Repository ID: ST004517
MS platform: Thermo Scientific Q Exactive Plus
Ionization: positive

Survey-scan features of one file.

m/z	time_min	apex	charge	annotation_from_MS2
86.9926	0.66	1.4e7	-
110.0085	0.67	3.4e8	1
151.0350	0.67	2.6e8	1
128.0190	0.67	2.6e8	1
82.0139	0.67	2.1e8	1
82.5372	0.67	2.0e8	1
241.9992	0.67	1.2e8	1
94.0449	0.67	1.2e8	1
100.0242	0.67	7.2e7	1
91.5422	0.67	7.1e7	1
265.0152	0.67	6.3e7	1
83.5359	0.67	5.6e7	-
223.9887	0.67	5.5e7	1
84.9597	0.67	5.1e7	-
90.5257	0.67	5.0e7	-
125.9861	0.67	4.9e7	1
123.0401	0.67	4.9e7	1
111.0093	0.67	4.3e7	1
83.0376	0.67	3.7e7	-
152.0358	0.67	3.0e7	1
83.0147	0.67	3.0e7	1
86.0964	0.67	2.5e7	1
169.0456	0.67	2.5e7	-
146.0296	0.67	2.1e7	1
86.9927	0.67	2.0e7	1
218.9834	0.67	2.0e7	1
95.0437	0.67	1.9e7	-
99.5310	0.67	1.8e7	-
200.9726	0.67	1.7e7	1
83.0388	0.67	1.6e7	-
239.9662	0.67	1.5e7	1
167.0126	0.67	1.2e7	1
143.9966	0.67	1.1e7	-
81.5207	0.67	1.1e7	-
92.5410	0.67	1.1e7	-
216.9504	0.67	1.1e7	-
257.9769	0.67	9.2e6	1
92.0426	0.67	9.0e6	-
94.5466	0.67	9.0e6	-
101.0250	0.67	8.8e6	-
139.5270	0.67	8.2e6	-
103.1228	0.67	8.0e6	1
423.9539	0.67	7.9e6	-
89.1072	0.67	7.6e6	-
198.9396	0.67	7.2e6	-
182.9619	0.67	7.0e6	1
103.0502	0.67	6.6e6	-
124.0409	0.67	5.8e6	-
118.0347	0.67	5.5e6	1
260.0099	0.67	5.2e6	1
286.9580	0.67	5.2e6	1
141.0506	0.67	5.1e6	1
105.0031	0.67	5.0e6	-
424.9550	0.67	5.0e6	-
92.0439	0.67	4.6e6	-
283.0257	0.67	4.3e6	1
268.9475	0.67	4.2e6	-
94.5453	0.69	1.4e7	-
84.0806	0.69	9.0e6	-
112.0867	0.69	6.5e6	-
188.1756	0.70	1.6e7	1	C9H22N3O+
247.0975	0.70	9.0e6	2
309.1653	0.71	3.8e8	1	fructosyl-lysine, C12H24N2O7 [M+H]+
147.1126	0.71	3.4e8	1
130.0861	0.71	1.5e8	1
146.0811	0.71	8.5e7	-	C6H12NO3+
123.0783	0.71	2.7e7	-
471.2178	0.71	2.1e7	1	C18H35N2O12+
114.0731	0.71	1.5e7	-
163.1076	0.71	1.4e7	-	5-hydroxylysine, C6H14N2O3 [M+H]+
133.0970	0.71	1.3e7	-
137.0758	0.71	1.3e7	-
331.1348	0.71	1.2e7	-
146.5827	0.71	1.0e7	-
116.0705	0.71	8.6e6	-
129.1021	0.71	6.2e6	-
166.0711	0.71	6.0e6	-
85.0842	0.71	5.8e6	-
175.0764	0.71	5.5e6	-
159.1128	0.71	5.3e6	-
291.1548	0.71	5.2e6	-
97.0283	0.71	5.2e6	-
215.0877	0.71	4.8e6	-
115.0388	0.71	4.6e6	-
156.0768	0.72	3.7e7	1	C6H10N3O2+
175.1189	0.72	1.9e7	1	Arginine, C6H14N4O2 [M+H]+
347.1213	0.72	1.2e7	1
331.1472	0.72	1.0e7	1	C12H24N2NaO7+
169.0947	0.72	7.0e6	-
189.1596	0.73	3.1e7	1	Nepsilon,nepsilon,nepsilon-trimethyllysine, C9H20N2O2 [M+H]+
207.0506	0.73	7.2e6	-
223.0245	0.73	5.1e6	-
122.9243	0.75	5.9e7	-
262.0686	0.76	2.6e7	1	C8H17KNO6+
134.0446	0.77	9.1e7	1	C4H7NO4 [M+H]+
147.0763	0.77	6.7e7	1	Glutamine, C5H10N2O3 [M+H]+
134.1174	0.77	3.9e7	1
106.0498	0.77	3.4e7	-
224.1127	0.77	3.0e7	1
84.0445	0.77	2.8e7	1	C4H6NO+
105.1102	0.77	1.4e7	-
185.0322	0.77	1.2e7	-
132.1130	0.77	1.2e7	-
88.0393	0.77	1.1e7	-
133.0606	0.77	9.5e6	-
116.0341	0.77	8.1e6	-
167.0736	0.77	7.9e6	-
206.1021	0.77	6.9e6	1
163.9777	0.77	5.9e6	-
169.0583	0.77	5.2e6	-
225.1231	0.77	4.4e6	-
148.0601	0.78	3.6e8	1	glutamic acid, C5H9NO4 [M+H]+
90.0548	0.78	1.4e8	1
176.1027	0.78	1.3e8	1	Citrulline, C6H13N3O3 [M+H]+
130.0497	0.78	1.1e8	1
219.0263	0.78	9.9e7	1
120.0653	0.78	9.7e7	1
159.0763	0.78	7.7e7	1
162.1123	0.78	6.8e7	1	C7H16NO3+
214.0586	0.78	6.4e7	-
102.0548	0.78	2.8e7	-
132.0654	0.78	2.6e7	1
198.0846	0.78	2.0e7	-
191.0660	0.78	2.0e7	-
381.0787	0.78	1.7e7	1
126.0218	0.78	1.1e7	-
272.1713	0.78	9.7e6	1
253.1292	0.78	8.9e6	-
113.0707	0.78	6.7e6	-
170.0421	0.78	6.6e6	-
186.0161	0.78	6.5e6	-
115.0864	0.78	6.2e6	-
365.1048	0.78	5.8e6	1
143.0813	0.78	5.1e6	-
177.0868	0.78	4.3e6	-
86.0601	0.78	4.3e6	-
244.1654	0.78	4.1e6	-
203.0522	0.79	1.1e8	1
229.1293	0.79	1.4e7	-
166.0530	0.79	1.3e7	-
434.2237	0.79	1.2e7	1	C17H32N5O8+
175.1076	0.79	1.2e7	-
114.0660	0.79	1.0e7	-
247.1398	0.79	9.5e6	-
144.1017	0.79	7.9e6	-
261.0480	0.79	7.2e6	-
282.0867	0.79	7.2e6	-
383.1150	0.79	6.5e6	-
198.0968	0.79	6.0e6	-
132.0765	0.80	7.3e7	1
310.1127	0.80	1.5e7	1
235.0921	0.80	7.9e6	-
175.5946	0.80	7.7e6	-
422.1049	0.80	7.2e6	-
348.0684	0.80	6.4e6	-
199.6050	0.80	5.3e6	-
175.0711	0.80	5.2e6	-
208.6103	0.80	5.2e6	2
146.1172	0.82	1.1e9	1	C7H16NO2+
116.0703	0.82	8.7e8	1
260.0527	0.82	4.9e7	1
148.1329	0.82	4.1e7	-
189.1230	0.82	3.3e7	1
244.0788	0.82	1.9e7	-
161.0918	0.82	1.9e7	-
104.0704	0.82	1.4e7	1
205.0817	0.82	9.2e6	-
337.1598	0.82	6.1e6	-
384.1494	0.82	4.9e6	-
173.0418	0.82	4.4e6	-
131.1177	0.83	7.6e7	1
222.0970	0.83	3.0e7	1	C8H16NO6+
114.0912	0.83	2.5e7	1
138.0547	0.83	2.2e7	1
186.0759	0.83	1.7e7	1	C8H12NO4+
244.0924	0.83	1.3e7	-
369.1496	0.83	8.3e6	-
287.1233	0.83	8.2e6	-
176.0917	0.83	7.9e6	-
263.0870	0.83	7.4e6	1
144.0653	0.83	6.0e6	-
277.1027	0.83	4.8e6	-
351.1756	0.83	4.3e6	-
118.0860	0.84	6.1e8	1
160.1331	0.84	1.8e8	-	C8H18NO2+
141.0657	0.84	1.0e8	-
204.0865	0.84	5.8e7	1	C8H14NO5+
101.0596	0.84	4.5e7	-
154.0974	0.84	4.2e7	1
130.0862	0.84	3.4e7	1
100.0755	0.84	2.7e7	-
173.0920	0.84	2.6e7	-
112.0504	0.84	2.1e7	-
203.1023	0.84	1.6e7	-
158.0811	0.84	8.6e6	-
246.1334	0.84	8.4e6	-
312.1284	0.84	8.3e6	-
244.1290	0.84	7.7e6	-
246.1082	0.84	7.4e6	-
155.0813	0.84	6.7e6	-
